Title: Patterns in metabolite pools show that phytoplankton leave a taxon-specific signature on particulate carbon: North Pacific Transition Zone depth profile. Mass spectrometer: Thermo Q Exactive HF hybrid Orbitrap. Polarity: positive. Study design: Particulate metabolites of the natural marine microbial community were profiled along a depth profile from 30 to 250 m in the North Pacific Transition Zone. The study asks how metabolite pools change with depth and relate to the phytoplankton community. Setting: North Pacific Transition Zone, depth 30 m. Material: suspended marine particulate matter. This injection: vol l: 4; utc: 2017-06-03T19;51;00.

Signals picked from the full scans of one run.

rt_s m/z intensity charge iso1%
699 147.538 5.9e4 - -
699 228.123 5.9e4 - -
699 85.029 5.4e4 - -
699 122.060 4.7e4 - -
699 374.195 4.6e4 - -
699 129.668 4.4e4 - -
700 148.074 4.1e5 - -
700 376.142 3.7e5 - -
700 371.187 2.8e5 - -
700 102.055 2.6e5 - -
700 178.123 2.3e5 - -
700 293.146 1.4e5 - -
700 131.047 1.2e5 - -
700 524.142 1.2e5 - -
700 397.057 1.1e5 - -
700 125.090 7.9e4 - -
700 284.161 6.2e4 - -
700 150.103 5.2e4 - -
701 337.153 1.2e5 - -
701 151.070 7.8e4 - -
701 111.067 6.7e4 - -
701 210.087 6.5e4 - -
701 310.038 4.7e4 - -
702 304.162 1.2e5 - -
702 151.048 1.0e5 - -
702 587.229 9.9e4 - -
702 365.207 8.3e4 - -
702 190.071 7.5e4 - -
702 161.092 6.7e4 - -
702 91.054 6.7e4 - -
702 229.118 6.6e4 - -
702 185.032 6.4e4 - -
702 401.248 5.8e4 - -
702 158.154 5.1e4 - -
702 122.547 4.9e4 - -
702 267.077 4.8e4 - -
702 135.067 4.7e4 - -
702 211.300 4.7e4 - -
703 347.204 3.5e5 1 17
703 134.081 2.6e5 - -
703 289.187 2.4e5 1 15
703 493.206 2.1e5 - -
703 429.138 1.5e5 - -
703 393.120 1.4e5 - -
703 278.212 8.5e4 - -
703 313.176 8.1e4 - -
703 310.150 7.8e4 - -
703 153.077 7.0e4 - -
703 202.108 5.9e4 - -
703 190.026 5.6e4 - -
703 234.098 5.0e4 - -
703 435.104 4.9e4 - -
704 186.124 4.3e5 - -
704 191.040 2.1e5 - -
704 204.123 1.6e5 - -
704 122.071 9.0e4 - -
704 227.525 6.4e4 - -
704 123.092 6.3e4 - -
704 169.097 5.1e4 - -
704 172.133 5.1e4 - -
704 277.199 4.4e4 - -
705 304.100 1.9e5 - -
705 125.108 1.5e5 - -
705 360.150 1.4e5 - -
705 331.565 1.3e5 - -
705 334.704 1.2e5 - -
705 175.108 1.2e5 - -
705 81.045 9.6e4 - -
705 139.087 8.4e4 - -
705 319.198 7.2e4 - -
705 744.721 6.7e4 2 59
705 353.207 6.3e4 - -
705 359.204 6.0e4 - -
705 108.081 5.7e4 - -
705 246.134 5.5e4 - -
705 266.102 5.3e4 - -
705 326.082 4.8e4 - -
705 145.097 4.5e4 - -
706 411.106 1.2e5 - -
706 241.155 1.1e5 - -
706 204.098 7.8e4 - -
706 253.056 7.3e4 - -
706 170.118 5.7e4 - -
706 251.985 5.1e4 - -
706 444.212 5.0e4 - -
707 84.058 6.7e4 - -
707 272.062 6.7e4 - -
707 274.116 5.4e4 - -
707 227.529 4.6e4 - -
707 96.056 4.3e4 - -
708 263.106 4.0e5 1 13
708 245.099 1.9e5 2 21
708 323.064 1.9e5 - -
708 318.106 1.2e5 - -
708 377.093 1.1e5 - -
708 97.040 1.0e5 - -
708 345.046 6.8e4 - -
708 320.127 5.7e4 - -
708 384.221 5.6e4 - -
709 355.111 4.3e5 1 20
